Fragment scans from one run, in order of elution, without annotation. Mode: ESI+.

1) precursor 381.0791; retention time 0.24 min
tall, >30% | 118.0869
medium, 5-30% | 161.0296; 173.0297; 191.0400; 200.0454; 203.0518; 266.1606; 381.0791
short, <5% | 143.0195; 201.0514

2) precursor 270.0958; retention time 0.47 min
tall, >30% | 136.0627; 152.0584
medium, 5-30% | 110.0352; 127.0397; 135.0310; 137.0447; 137.0634; 153.0464; 169.0497; 270.0965

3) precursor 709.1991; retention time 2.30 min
tall, >30% | 163.0398; 295.0603; 297.0767
medium, 5-30% | 111.0440; 129.0557; 139.0384; 157.0506; 279.0690; 296.0644; 325.0716

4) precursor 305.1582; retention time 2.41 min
tall, >30% | 137.0617; 305.1586
medium, 5-30% | 130.0659; 132.0451; 145.0306; 157.0796; 158.0602; 163.0388; 175.0866; 177.0544

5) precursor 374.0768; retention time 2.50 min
tall, >30% | 163.0397
medium, 5-30% | 117.0350; 135.0451; 145.0290; 164.0429; 237.0078; 273.0288
short, <5% | 124.9908; 213.0078; 231.0179

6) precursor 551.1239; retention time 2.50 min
tall, >30% | 163.0398
medium, 5-30% | 135.0447; 145.0296; 164.0430; 273.0278; 393.0490; 411.0617; 429.0723
short, <5% | 231.0178; 377.0836

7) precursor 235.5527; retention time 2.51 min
tall, >30% | 135.0449; 163.0396
medium, 5-30% | 89.0391; 117.0329; 124.9912; 143.0024; 145.0288; 164.0425; 213.0071; 231.0185

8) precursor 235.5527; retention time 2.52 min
tall, >30% | 135.0441; 163.0390
medium, 5-30% | 89.0397; 117.0346; 124.9920; 145.0284; 161.0128; 185.0114; 213.0073; 231.0168

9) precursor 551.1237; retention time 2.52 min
tall, >30% | 163.0399
medium, 5-30% | 135.0441; 145.0302; 164.0423; 273.0303; 411.0623; 429.0717
short, <5% | 231.0191; 393.0523; 412.0679

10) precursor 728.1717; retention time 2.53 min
tall, >30% | 163.0397; 377.0851
medium, 5-30% | 355.1030; 378.0886
short, <5% | 164.0434; 215.0529; 359.0733; 374.0758; 429.0716; 585.1108

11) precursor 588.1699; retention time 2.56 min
tall, >30% | 234.0746; 377.0840
medium, 5-30% | 163.0394; 194.0838; 197.0424; 215.0500; 235.0702; 378.0875; 379.0890; 381.1193

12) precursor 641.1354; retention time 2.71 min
tall, >30% | 303.0495
medium, 5-30% | 304.0555; 314.0776; 315.0479; 479.0814
short, <5% | 164.0429; 177.0561; 395.1299; 411.1624; 425.1435

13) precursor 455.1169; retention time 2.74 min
tall, >30% | 329.0842; 455.1156
medium, 5-30% | 149.0222; 185.0411; 267.0854; 311.0767; 330.0890; 353.0853; 393.1156; 395.0974

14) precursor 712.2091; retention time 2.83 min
tall, >30% | 315.0504
medium, 5-30% | 163.0412; 301.0717; 316.0551; 478.1017
short, <5% | 139.0390; 157.0469; 297.0816; 302.0725; 409.1845

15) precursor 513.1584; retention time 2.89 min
tall, >30% | 513.1568
medium, 5-30% | 147.0460; 163.0410; 177.0551; 179.0735; 321.0385; 339.0454
short, <5% | 137.0615; 261.0278; 295.0582

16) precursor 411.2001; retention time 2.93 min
tall, >30% | 147.0450; 411.1998
medium, 5-30% | 119.0515; 177.0545; 409.1840
short, <5% | 95.0538; 120.0802; 133.1031; 265.1152; 278.1606

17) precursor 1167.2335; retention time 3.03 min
tall, >30% | 287.0566; 353.0878
medium, 5-30% | 177.0545; 260.0692; 288.0623; 354.0909; 463.0915; 639.1214; 815.1642; 1167.2401

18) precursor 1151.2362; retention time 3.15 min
tall, >30% | 177.0558; 260.0675; 271.0604; 353.0871
medium, 5-30% | 272.0647; 335.0775; 447.0936; 623.1231; 799.1656; 1151.2363

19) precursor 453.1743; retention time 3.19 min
tall, >30% | 453.1711
medium, 5-30% | 147.0457; 149.0602; 163.0401; 177.0557; 181.0472; 193.0488; 246.9811; 307.1186
short, <5% | 175.0778

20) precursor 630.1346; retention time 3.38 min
tall, >30% | 477.0812; 478.0853; 507.0932; 531.0886
medium, 5-30% | 331.1007; 353.0651; 508.0967; 543.0897; 573.1064; 591.1121

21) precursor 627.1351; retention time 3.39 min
tall, >30% | 163.0392; 477.0808; 507.0926; 531.0917; 624.0338
medium, 5-30% | 353.0681; 508.0952; 543.0945; 573.1002; 591.1085

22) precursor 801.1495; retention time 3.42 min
tall, >30% | 461.0878; 651.0986; 652.1010; 663.0986; 681.1089; 682.1135; 705.1094; 747.1194; 765.1282; 783.1382

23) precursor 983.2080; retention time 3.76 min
tall, >30% | 301.0722; 331.0824; 477.1028; 507.1133
medium, 5-30% | 302.0752; 332.0858; 478.1102; 508.1180
short, <5% | 333.0891; 509.1207

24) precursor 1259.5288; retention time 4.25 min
tall, >30% | 565.1759; 1259.5269
medium, 5-30% | 133.0493; 243.0841; 566.1783; 567.1852; 717.3466; 718.3454; 1083.5017; 1084.5090

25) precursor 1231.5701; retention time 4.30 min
tall, >30% | 145.0499; 435.3277; 453.3391
medium, 5-30% | 147.0663; 279.1104; 423.3248; 436.3282; 454.3417; 473.3282; 597.3795

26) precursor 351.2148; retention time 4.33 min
tall, >30% | 333.0880; 349.1194
medium, 5-30% | 305.0928; 319.0720; 331.1104; 334.0922; 335.0973; 351.2139
short, <5% | 213.0658; 349.1993

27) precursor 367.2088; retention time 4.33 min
tall, >30% | 365.1931; 367.2080
medium, 5-30% | 81.0711; 107.0915; 109.0665; 145.1059; 309.1623; 323.1472
short, <5% | 95.0498; 95.0855

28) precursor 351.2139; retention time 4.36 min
tall, >30% | 333.0903; 349.1174
medium, 5-30% | 147.1142; 293.1411; 305.0967; 319.0699; 331.1092; 334.0946; 349.1955; 351.2147

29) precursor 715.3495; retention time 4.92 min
tall, >30% | 715.3502
short, <5% | 177.0567; 209.0761; 277.0946; 295.1521; 369.1886; 373.1950; 553.3007; 713.3294; 713.4196

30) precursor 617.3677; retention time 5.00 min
tall, >30% | 189.1646; 259.1335; 477.9882; 540.0071; 558.0162
medium, 5-30% | 191.1785; 263.1304; 393.9732; 449.3041; 475.9944

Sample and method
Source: Ceratotherium simum simum
Acquired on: maXis
Study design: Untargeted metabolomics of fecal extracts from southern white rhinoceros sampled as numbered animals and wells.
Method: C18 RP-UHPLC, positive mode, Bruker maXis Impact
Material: feces
Extract: methanol
Study: SD Zoo - TheWilds - Maxis
MassIVE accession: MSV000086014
